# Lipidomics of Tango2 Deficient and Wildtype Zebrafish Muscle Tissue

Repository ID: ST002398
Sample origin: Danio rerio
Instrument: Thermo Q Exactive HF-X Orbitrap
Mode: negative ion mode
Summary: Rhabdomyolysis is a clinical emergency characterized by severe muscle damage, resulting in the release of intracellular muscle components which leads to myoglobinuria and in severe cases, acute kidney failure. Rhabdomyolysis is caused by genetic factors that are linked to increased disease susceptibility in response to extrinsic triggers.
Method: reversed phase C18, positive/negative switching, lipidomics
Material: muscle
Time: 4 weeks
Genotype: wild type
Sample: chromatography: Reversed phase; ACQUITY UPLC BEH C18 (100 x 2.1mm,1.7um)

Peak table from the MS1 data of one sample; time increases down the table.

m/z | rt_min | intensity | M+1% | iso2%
794.535 | 9.99 | 2.4e6 | - | -
1654.165 | 9.99 | 2.2e6 | 111 | 50
715.132 | 9.99 | 8.8e5 | - | -
1786.301 | 9.99 | 8.5e5 | - | -
648.048 | 9.99 | 8.0e5 | - | -
743.486 | 10.01 | 2.6e6 | 60 | -
870.549 | 10.01 | 2.2e6 | - | -
858.568 | 10.01 | 2.1e6 | - | -
802.990 | 10.01 | 1.2e6 | - | -
869.154 | 10.01 | 1.2e6 | - | -
1603.130 | 10.01 | 9.1e5 | - | -
286.993 | 10.01 | 6.7e5 | - | -
890.594 | 10.04 | 2.6e6 | 57 | -
802.151 | 10.04 | 1.9e6 | - | -
697.482 | 10.04 | 1.4e6 | - | -
255.233 | 10.04 | 1.4e6 | - | -
480.310 | 10.04 | 1.1e6 | - | -
671.467 | 10.04 | 9.5e5 | - | -
1643.118 | 10.06 | 2.8e6 | - | -
1648.159 | 10.06 | 2.3e6 | 94 | 54
1526.113 | 10.06 | 1.8e6 | - | -
818.547 | 10.06 | 1.7e6 | - | -
896.564 | 10.06 | 1.4e6 | - | -
1500.098 | 10.06 | 1.1e6 | - | -
1669.131 | 10.08 | 2.6e6 | 92 | 73
770.507 | 10.08 | 9.2e5 | - | -
1512.102 | 10.08 | 9.1e5 | - | -
723.518 | 10.10 | 1.8e6 | - | -
756.520 | 10.10 | 1.7e6 | - | -
1472.074 | 10.10 | 1.6e6 | - | -
281.248 | 10.10 | 1.4e6 | - | -
1571.112 | 10.10 | 7.2e5 | - | -
782.536 | 10.12 | 2.6e6 | - | -
1568.115 | 10.12 | 2.3e6 | 87 | -
630.515 | 10.12 | 1.9e6 | - | -
1484.073 | 10.12 | 1.6e6 | 82 | -
708.499 | 10.12 | 1.3e6 | - | -
821.079 | 10.12 | 6.4e5 | - | -
846.570 | 10.12 | 5.3e5 | - | -
946.620 | 10.14 | 2.2e6 | - | -
1511.094 | 10.14 | 1.3e6 | - | -
842.550 | 10.14 | 1.2e6 | - | -
1476.096 | 10.14 | 1.1e6 | - | -
303.233 | 10.14 | 1.0e6 | - | -
833.518 | 10.14 | 1.0e6 | - | -
1599.135 | 10.16 | 2.8e6 | - | -
868.604 | 10.16 | 1.7e6 | - | -
807.577 | 10.16 | 1.6e6 | - | -
922.621 | 10.16 | 1.3e6 | 72 | -
1464.101 | 10.16 | 1.1e6 | - | -
536.505 | 10.16 | 9.8e5 | - | -
229.009 | 10.16 | 7.2e5 | - | -
892.601 | 10.16 | 6.9e5 | - | -
401.087 | 10.18 | 3.0e6 | - | -
1662.171 | 10.18 | 2.3e6 | 89 | 52
1660.159 | 10.18 | 2.0e6 | - | -
714.134 | 10.18 | 1.9e6 | 50 | -
1447.085 | 10.18 | 1.9e6 | - | -
796.580 | 10.18 | 1.4e6 | - | -
559.108 | 10.18 | 1.1e6 | - | -
485.069 | 10.18 | 7.6e5 | - | -
785.520 | 10.18 | 7.1e5 | - | -
797.539 | 10.20 | 2.3e6 | 76 | -
411.385 | 10.20 | 1.9e6 | - | -
1538.103 | 10.20 | 1.3e6 | 120 | -
730.620 | 10.20 | 7.4e5 | - | -
1580.110 | 10.22 | 2.7e6 | 106 | 102
814.503 | 10.22 | 1.8e6 | 71 | -
870.591 | 10.22 | 1.2e6 | - | -
1481.107 | 10.22 | 1.2e6 | - | -
1521.060 | 10.24 | 2.9e6 | - | -
436.284 | 10.24 | 2.1e6 | - | -
1478.061 | 10.24 | 2.1e6 | 83 | 53
1451.104 | 10.24 | 1.9e6 | - | -
1477.109 | 10.24 | 1.6e6 | - | -
1473.084 | 10.24 | 1.5e6 | - | -
590.494 | 10.24 | 1.3e6 | - | -
809.518 | 10.24 | 1.2e6 | - | -
784.553 | 10.24 | 1.1e6 | - | -
775.579 | 10.24 | 8.6e5 | - | -
459.152 | 10.24 | 8.6e5 | - | -
1277.059 | 10.26 | 2.5e6 | 85 | -
1570.168 | 10.26 | 1.8e6 | - | -
1639.172 | 10.26 | 1.6e6 | - | -
897.611 | 10.26 | 1.6e6 | - | -
1445.109 | 10.26 | 1.5e6 | - | -
643.528 | 10.26 | 1.2e6 | - | -
1460.074 | 10.28 | 3.0e6 | 108 | -
266.249 | 10.28 | 2.4e6 | - | -
279.233 | 10.28 | 1.8e6 | - | -
592.531 | 10.28 | 1.6e6 | - | -
481.513 | 10.28 | 1.4e6 | - | -
265.148 | 10.28 | 1.4e6 | - | -
845.567 | 10.28 | 1.2e6 | - | -
497.508 | 10.28 | 1.1e6 | - | -
499.523 | 10.28 | 1.1e6 | - | -
1304.075 | 10.28 | 1.1e6 | - | -
1615.169 | 10.28 | 1.0e6 | - | -
293.180 | 10.28 | 7.9e5 | - | -
579.053 | 10.28 | 7.2e5 | - | -
799.551 | 10.30 | 1.6e6 | - | -
1577.150 | 10.30 | 1.6e6 | - | -
1544.107 | 10.30 | 1.4e6 | 126 | -
1484.074 | 10.30 | 1.3e6 | 72 | -
1514.074 | 10.32 | 1.8e6 | 129 | 78
522.490 | 10.32 | 1.1e6 | - | -
473.284 | 10.32 | 9.8e5 | - | -
843.067 | 10.32 | 8.5e5 | - | -
401.087 | 10.34 | 2.8e6 | - | -
1506.057 | 10.34 | 2.7e6 | 101 | -
863.516 | 10.34 | 9.1e5 | - | -
838.088 | 10.34 | 7.0e5 | - | -
381.134 | 10.34 | 5.1e5 | - | -
779.541 | 10.36 | 2.4e6 | - | -
710.517 | 10.36 | 2.0e6 | - | -
798.568 | 10.36 | 1.9e6 | - | -
784.516 | 10.36 | 1.5e6 | - | -
1482.106 | 10.36 | 1.4e6 | - | -
301.218 | 10.36 | 1.4e6 | - | -
231.932 | 10.36 | 1.3e6 | - | -
677.436 | 10.36 | 1.3e6 | - | -
676.530 | 10.36 | 8.3e5 | - | -
1604.141 | 10.36 | 7.0e5 | - | -
1533.107 | 10.38 | 2.9e6 | - | -
824.584 | 10.38 | 2.9e6 | 59 | -
911.568 | 10.38 | 2.3e6 | 48 | -
1570.128 | 10.38 | 1.4e6 | 85 | -
864.618 | 10.38 | 1.1e6 | - | -
1606.129 | 10.38 | 1.1e6 | 78 | -
869.155 | 10.38 | 8.1e5 | - | -
485.070 | 10.38 | 6.6e5 | - | -
864.452 | 10.38 | 5.8e5 | - | -
1584.140 | 10.40 | 2.1e6 | 67 | -
1608.138 | 10.40 | 1.6e6 | 84 | 70
892.610 | 10.40 | 1.2e6 | 67 | -
559.037 | 10.40 | 7.0e5 | - | -
1636.156 | 10.43 | 1.5e6 | - | -
1669.133 | 10.43 | 1.3e6 | - | -
844.070 | 10.43 | 1.1e6 | - | -
1677.193 | 10.43 | 1.0e6 | - | -
1646.178 | 10.43 | 1.0e6 | - | -
1603.142 | 10.43 | 1.0e6 | - | -
661.616 | 10.43 | 7.6e5 | - | -
1672.193 | 10.43 | 7.5e5 | - | -
946.583 | 10.45 | 2.1e6 | 57 | -
700.576 | 10.45 | 1.5e6 | - | -
747.497 | 10.45 | 1.5e6 | - | -
1662.174 | 10.45 | 1.3e6 | 103 | -
1565.143 | 10.45 | 5.9e5 | - | -
1582.125 | 10.47 | 3.0e6 | 101 | -
895.584 | 10.47 | 2.4e6 | 42 | -
899.569 | 10.47 | 2.0e6 | 41 | -
702.546 | 10.47 | 1.9e6 | 44 | -
1688.187 | 10.47 | 1.6e6 | 82 | -
795.082 | 10.47 | 1.2e6 | - | -
1638.167 | 10.47 | 1.1e6 | - | -
930.611 | 10.47 | 1.0e6 | - | -
746.579 | 10.47 | 9.6e5 | - | -
849.553 | 10.47 | 9.0e5 | - | -
508.342 | 10.47 | 8.2e5 | - | -
783.541 | 10.47 | 7.6e5 | - | -
1556.108 | 10.49 | 2.5e6 | 90 | -
1451.091 | 10.49 | 1.8e6 | 60 | -
1481.137 | 10.49 | 1.4e6 | - | -
1506.090 | 10.49 | 1.2e6 | 65 | -
1546.137 | 10.49 | 1.1e6 | 101 | -
1514.114 | 10.49 | 9.2e5 | - | -
725.645 | 10.49 | 8.2e5 | - | -
450.300 | 10.49 | 8.1e5 | - | -
676.496 | 10.49 | 6.7e5 | - | -
223.028 | 10.49 | 5.8e5 | - | -
411.006 | 10.49 | 3.4e5 | - | -
808.515 | 10.51 | 2.5e6 | - | -
808.554 | 10.51 | 1.8e6 | - | -
1503.067 | 10.51 | 1.5e6 | 74 | -
1490.059 | 10.51 | 1.5e6 | 109 | -
1472.079 | 10.51 | 1.3e6 | - | -
288.293 | 10.51 | 1.2e6 | - | -
303.233 | 10.51 | 1.1e6 | - | -
871.574 | 10.51 | 1.1e6 | - | -
329.249 | 10.51 | 9.3e5 | - | -
828.523 | 10.51 | 8.8e5 | - | -
1433.077 | 10.51 | 6.8e5 | - | -
1500.104 | 10.53 | 2.7e6 | 73 | -
846.603 | 10.53 | 2.5e6 | 47 | -
614.539 | 10.53 | 2.3e6 | 37 | -
1474.090 | 10.53 | 2.2e6 | 102 | 60
703.579 | 10.53 | 1.9e6 | 38 | -
763.601 | 10.53 | 1.6e6 | - | -
868.605 | 10.53 | 1.4e6 | - | -
1463.094 | 10.53 | 1.3e6 | - | -
621.585 | 10.53 | 1.3e6 | 40 | -
1443.115 | 10.53 | 1.1e6 | 74 | -
812.544 | 10.53 | 9.7e5 | - | -
604.510 | 10.53 | 8.4e5 | - | -
436.284 | 10.53 | 7.1e5 | - | -
1497.103 | 10.53 | 5.7e5 | - | -
711.522 | 10.53 | 5.6e5 | - | -
735.583 | 10.53 | 4.6e5 | - | -
754.579 | 10.55 | 1.6e6 | - | -
810.531 | 10.55 | 1.6e6 | - | -
672.499 | 10.55 | 1.5e6 | - | -
231.064 | 10.55 | 4.5e5 | - | -
628.043 | 10.55 | 3.5e5 | - | -
860.587 | 10.57 | 1.1e6 | - | -
854.091 | 10.57 | 8.8e5 | - | -
1535.127 | 10.57 | 8.7e5 | - | -
236.996 | 10.57 | 4.6e5 | - | -
684.500 | 10.61 | 2.3e6 | - | -
1632.180 | 10.61 | 1.8e6 | 106 | -
795.552 | 10.61 | 1.8e6 | - | -
842.554 | 10.63 | 2.1e6 | - | -
826.601 | 10.63 | 2.0e6 | - | -
1658.198 | 10.63 | 1.5e6 | 125 | 50
977.475 | 10.63 | 1.3e6 | - | -
846.554 | 10.63 | 1.2e6 | - | -
1520.110 | 10.65 | 2.4e6 | 133 | -
1589.155 | 10.65 | 1.9e6 | - | -
719.489 | 10.65 | 1.8e6 | - | -
1603.159 | 10.65 | 1.7e6 | - | -
1488.106 | 10.65 | 1.4e6 | - | -
1485.115 | 10.65 | 1.2e6 | - | -
1462.096 | 10.65 | 1.1e6 | - | -
1600.136 | 10.68 | 2.6e6 | 112 | -
727.531 | 10.68 | 1.8e6 | - | -
462.299 | 10.68 | 1.8e6 | - | -
218.879 | 10.68 | 1.4e6 | - | -
1479.126 | 10.68 | 1.4e6 | - | -
1504.134 | 10.70 | 2.8e6 | 129 | -
820.587 | 10.70 | 2.7e6 | - | -
673.483 | 10.70 | 1.8e6 | - | -
1640.188 | 10.70 | 1.6e6 | 106 | -
744.925 | 10.70 | 1.5e6 | - | -
286.993 | 10.70 | 7.3e5 | - | -
1328.055 | 10.72 | 2.2e6 | - | -
805.165 | 10.72 | 1.5e6 | - | -
1489.107 | 10.72 | 1.5e6 | - | -
872.566 | 10.74 | 3.0e6 | 45 | -
280.265 | 10.74 | 1.5e6 | - | -
863.527 | 10.74 | 1.1e6 | - | -
1522.124 | 10.76 | 2.8e6 | 89 | -
1496.109 | 10.76 | 2.5e6 | 102 | 38
488.485 | 10.76 | 1.1e6 | - | -
709.555 | 10.76 | 1.0e6 | - | -
862.606 | 10.78 | 2.0e6 | - | -
754.579 | 10.78 | 1.4e6 | - | -
1642.200 | 10.80 | 2.5e6 | 95 | 46
1560.140 | 10.80 | 2.4e6 | - | -
743.588 | 10.80 | 1.6e6 | - | -
826.601 | 10.80 | 1.6e6 | - | -
349.275 | 10.80 | 1.5e6 | - | -
802.601 | 10.80 | 1.3e6 | - | -
722.516 | 10.80 | 9.8e5 | - | -
795.081 | 10.80 | 7.5e5 | - | -
847.584 | 10.82 | 2.7e6 | - | -
886.621 | 10.82 | 1.4e6 | - | -
1537.136 | 10.82 | 1.2e6 | - | -
1607.174 | 10.82 | 1.1e6 | - | -
898.581 | 10.84 | 1.8e6 | 34 | -
1562.153 | 10.84 | 1.6e6 | - | -
1556.154 | 10.84 | 1.1e6 | - | -
672.499 | 10.84 | 8.3e5 | - | -
609.034 | 10.84 | 5.3e5 | - | -
1604.187 | 10.87 | 2.5e6 | 117 | 54
303.233 | 10.89 | 2.1e6 | - | -
283.264 | 10.89 | 1.5e6 | - | -
1532.076 | 10.89 | 7.8e5 | - | -
1476.105 | 10.91 | 2.1e6 | 92 | 47
1563.158 | 10.91 | 1.9e6 | - | -
784.513 | 10.91 | 1.9e6 | 45 | -
953.476 | 10.91 | 1.2e6 | - | -
906.626 | 10.93 | 2.6e6 | 55 | -
788.563 | 10.93 | 1.9e6 | - | -
811.534 | 10.93 | 1.8e6 | - | -
852.617 | 10.93 | 1.5e6 | - | -
1639.215 | 10.93 | 1.2e6 | - | -
1508.078 | 10.93 | 1.1e6 | - | -
667.517 | 10.93 | 6.5e5 | - | -
1613.187 | 10.93 | 6.1e5 | 103 | -
216.983 | 10.93 | 5.6e5 | - | -
808.565 | 10.95 | 2.8e6 | 62 | -
835.584 | 10.95 | 2.1e6 | 85 | 49
780.595 | 10.95 | 1.6e6 | - | -
1630.196 | 10.97 | 1.0e6 | 81 | -
1607.193 | 10.97 | 7.6e5 | - | -
729.592 | 10.99 | 2.8e6 | - | -
1560.143 | 10.99 | 1.7e6 | 119 | -
726.545 | 10.99 | 1.6e6 | - | -
610.498 | 10.99 | 1.5e6 | - | -
747.499 | 10.99 | 1.4e6 | - | -
1610.157 | 10.99 | 1.3e6 | - | -
535.521 | 10.99 | 1.1e6 | - | -
802.606 | 10.99 | 7.9e5 | - | -
308.296 | 10.99 | 6.6e5 | - | -
832.512 | 10.99 | 4.2e5 | - | -
826.561 | 11.01 | 2.9e6 | 46 | -
1586.153 | 11.01 | 2.2e6 | 111 | 38
327.234 | 11.01 | 1.8e6 | - | -
961.481 | 11.01 | 1.6e6 | 64 | -
1544.113 | 11.01 | 1.5e6 | - | -
1147.789 | 11.01 | 1.2e6 | 81 | -
1546.116 | 11.01 | 1.2e6 | - | -
586.498 | 11.01 | 1.2e6 | - | -
446.304 | 11.01 | 1.1e6 | - | -
1574.157 | 11.01 | 1.1e6 | 116 | 77
1509.115 | 11.01 | 1.1e6 | - | -
707.659 | 11.01 | 6.5e5 | - | -
1028.874 | 11.01 | 5.1e5 | - | -
464.316 | 11.03 | 2.6e6 | - | -
813.616 | 11.03 | 1.6e6 | - | -
1115.763 | 11.03 | 1.4e6 | 52 | -
753.594 | 11.03 | 1.3e6 | - | -
745.612 | 11.03 | 1.1e6 | 67 | -
842.467 | 11.03 | 6.9e5 | - | -
689.648 | 11.03 | 6.1e5 | - | -
725.644 | 11.03 | 5.9e5 | - | -
1137.769 | 11.05 | 1.7e6 | 82 | -
868.609 | 11.05 | 1.6e6 | 51 | -
865.649 | 11.05 | 1.3e6 | - | -
1494.096 | 11.05 | 1.2e6 | - | -
863.514 | 11.05 | 1.1e6 | - | -
279.233 | 11.05 | 1.1e6 | - | -
929.476 | 11.05 | 1.1e6 | 60 | -
786.531 | 11.07 | 1.9e6 | 50 | -
717.593 | 11.07 | 1.5e6 | 45 | -
738.547 | 11.07 | 1.5e6 | - | -
886.581 | 11.07 | 1.4e6 | - | -
1121.773 | 11.07 | 1.3e6 | - | -
269.249 | 11.07 | 7.9e5 | - | -
812.540 | 11.07 | 7.5e5 | - | -
301.675 | 11.07 | 7.4e5 | - | -
702.547 | 11.07 | 7.3e5 | - | -
691.663 | 11.07 | 5.1e5 | - | -
1551.165 | 11.10 | 2.7e6 | - | -
1089.744 | 11.10 | 2.1e6 | 54 | -
1505.139 | 11.10 | 1.1e6 | - | -
803.574 | 11.10 | 9.3e5 | - | -
704.526 | 11.12 | 2.7e6 | 41 | -
873.674 | 11.12 | 9.0e5 | - | -
813.653 | 11.12 | 6.4e5 | - | -
963.498 | 11.12 | 5.8e5 | - | -
605.590 | 11.12 | 5.7e5 | - | -
799.533 | 11.12 | 4.3e5 | - | -
866.631 | 11.14 | 2.9e6 | 66 | -
932.641 | 11.14 | 2.7e6 | 64 | -
1566.157 | 11.14 | 2.4e6 | - | -
789.619 | 11.14 | 2.2e6 | - | -
1553.143 | 11.14 | 2.1e6 | - | -
814.648 | 11.14 | 1.0e6 | - | -
872.621 | 11.14 | 9.4e5 | 67 | -
1476.143 | 11.14 | 8.7e5 | 87 | -
850.646 | 11.14 | 8.7e5 | - | -
748.500 | 11.14 | 4.1e5 | - | -
780.597 | 11.16 | 2.3e6 | 38 | -
1522.165 | 11.16 | 2.3e6 | 98 | -
1571.128 | 11.16 | 2.1e6 | 76 | -
465.432 | 11.16 | 1.6e6 | 39 | -
1565.188 | 11.16 | 1.5e6 | - | -
1512.138 | 11.16 | 1.2e6 | 87 | -
979.493 | 11.16 | 1.1e6 | - | -
466.331 | 11.16 | 9.0e5 | - | -
329.249 | 11.16 | 8.6e5 | - | -
848.621 | 11.16 | 7.4e5 | - | -
1496.146 | 11.16 | 7.4e5 | - | -
946.639 | 11.16 | 7.2e5 | - | -
905.677 | 11.16 | 6.9e5 | - | -
814.600 | 11.16 | 6.8e5 | - | -
411.006 | 11.16 | 5.2e5 | - | -
749.512 | 11.16 | 4.7e5 | - | -
819.080 | 11.16 | 4.2e5 | - | -
462.300 | 11.16 | 3.4e5 | - | -
1586.118 | 11.18 | 2.3e6 | 92 | 88
862.560 | 11.18 | 1.4e6 | 79 | -
1562.124 | 11.18 | 1.4e6 | 101 | -
349.275 | 11.18 | 1.4e6 | - | -
862.597 | 11.18 | 1.1e6 | - | -
1547.131 | 11.18 | 8.4e5 | - | -
703.665 | 11.18 | 8.1e5 | 47 | -
481.427 | 11.18 | 6.3e5 | - | -
981.505 | 11.18 | 5.9e5 | - | -
309.174 | 11.18 | 4.9e5 | - | -
845.657 | 11.18 | 4.7e5 | - | -
852.577 | 11.20 | 4.1e5 | - | -
809.522 | 11.20 | 3.3e5 | - | -
840.662 | 11.22 | 2.2e6 | 51 | -
580.533 | 11.22 | 8.8e5 | - | -
1129.779 | 11.22 | 7.3e5 | - | -
735.585 | 11.22 | 5.9e5 | - | -
293.179 | 11.22 | 5.6e5 | - | -
861.602 | 11.22 | 5.4e5 | - | -
451.453 | 11.22 | 5.0e5 | - | -
762.602 | 11.22 | 4.0e5 | - | -
591.574 | 11.22 | 3.5e5 | - | -
1265.814 | 11.24 | 1.7e6 | 68 | 32
1497.153 | 11.24 | 9.2e5 | - | -
909.644 | 11.24 | 9.1e5 | - | -
850.564 | 11.24 | 8.7e5 | - | -
729.619 | 11.24 | 7.3e5 | - | -
1544.112 | 11.24 | 7.3e5 | - | -
1521.120 | 11.24 | 7.0e5 | - | -
